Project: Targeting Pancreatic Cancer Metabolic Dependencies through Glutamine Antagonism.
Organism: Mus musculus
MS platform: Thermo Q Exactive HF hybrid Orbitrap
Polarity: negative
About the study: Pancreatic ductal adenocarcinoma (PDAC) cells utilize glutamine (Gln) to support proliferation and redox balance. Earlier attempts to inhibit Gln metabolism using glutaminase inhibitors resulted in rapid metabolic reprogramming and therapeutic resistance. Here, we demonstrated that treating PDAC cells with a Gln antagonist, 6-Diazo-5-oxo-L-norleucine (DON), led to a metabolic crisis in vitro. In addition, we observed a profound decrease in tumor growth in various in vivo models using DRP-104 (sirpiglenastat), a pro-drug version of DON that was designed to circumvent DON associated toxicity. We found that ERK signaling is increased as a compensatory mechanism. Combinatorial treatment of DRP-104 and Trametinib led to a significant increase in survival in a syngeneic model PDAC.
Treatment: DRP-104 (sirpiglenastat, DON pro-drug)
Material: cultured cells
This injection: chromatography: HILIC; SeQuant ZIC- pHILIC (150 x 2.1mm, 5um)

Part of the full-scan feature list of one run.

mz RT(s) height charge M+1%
766.105 671 6.0e4 1 27
140.070 671 5.4e4 - -
121.946 671 4.7e4 - -
368.036 671 4.2e4 - -
248.022 671 3.8e4 - -
121.039 671 3.3e4 - -
138.859 671 3.0e4 - -
135.970 672 1.9e5 - -
126.904 672 1.3e5 - -
163.111 672 6.5e4 - -
165.978 672 5.3e4 - -
141.979 672 4.3e4 - -
94.996 674 9.2e4 - -
121.927 674 5.3e4 - -
166.093 674 3.5e4 - -
132.895 674 3.0e4 - -
143.034 676 6.5e4 - -
215.088 678 1.7e5 - -
85.028 678 1.4e5 - -
293.009 678 9.5e4 - -
202.083 678 7.3e4 - -
418.111 678 4.2e4 - -
225.795 678 3.1e4 - -
168.050 678 3.0e4 - -
185.054 678 2.8e4 - -
214.977 679 1.3e5 - -
154.947 679 6.3e4 - -
249.127 679 5.7e4 - -
78.021 679 4.9e4 - -
78.043 679 4.7e4 - -
248.986 679 4.1e4 - -
295.006 679 3.5e4 - -
101.023 680 1.5e5 - -
94.963 680 1.0e5 - -
143.034 680 7.3e4 - -
121.924 680 7.1e4 - -
121.947 680 5.6e4 - -
293.018 680 4.0e4 - -
361.006 682 1.7e5 1 12
366.108 682 1.3e5 - -
131.045 682 8.1e4 - -
215.091 682 6.2e4 - -
127.983 682 4.0e4 - -
95.012 682 4.0e4 - -
166.014 682 3.8e4 - -
162.070 682 3.7e4 - -
632.202 682 3.7e4 - -
78.033 682 3.6e4 - -
170.020 682 2.8e4 - -
241.011 683 1.2e5 - -
231.044 683 1.1e5 1 17
191.019 683 9.1e4 - -
482.143 683 4.9e4 - -
309.108 683 4.6e4 - -
165.978 683 4.1e4 - -
91.005 683 3.9e4 - -
215.066 683 3.7e4 - -
420.117 683 3.2e4 - -
111.008 683 3.0e4 - -
288.075 684 1.3e5 - -
94.962 684 1.0e5 - -
121.902 684 6.9e4 - -
78.043 684 6.8e4 - -
249.125 684 5.8e4 - -
78.031 684 5.7e4 - -
350.039 684 5.5e4 - -
78.021 684 5.5e4 - -
154.946 684 4.5e4 - -
169.097 684 3.9e4 - -
360.010 684 3.6e4 - -
78.055 684 3.1e4 - -
115.039 684 2.7e4 - -
139.006 686 1.6e5 - -
325.124 686 1.6e5 - -
95.975 686 5.0e4 - -
84.008 686 4.3e4 - -
457.166 686 4.0e4 - -
319.025 686 3.9e4 - -
276.063 686 3.7e4 - -
196.027 686 2.9e4 - -
114.900 687 6.4e4 - -
121.927 687 6.0e4 - -
167.057 687 4.8e4 - -
175.060 687 4.6e4 - -
275.088 687 3.7e4 - -
239.066 687 3.7e4 - -
578.119 687 3.1e4 - -
79.956 687 2.9e4 - -
517.162 687 2.9e4 - -
436.112 687 2.6e4 - -
167.043 688 1.3e5 - -
121.904 688 1.0e5 - -
78.022 688 9.5e4 - -
78.045 688 7.9e4 - -
78.033 688 5.7e4 - -
173.044 688 5.0e4 - -
657.122 688 4.5e4 - -
168.049 688 3.3e4 - -
496.107 688 2.8e4 - -
635.140 690 1.5e5 1 26
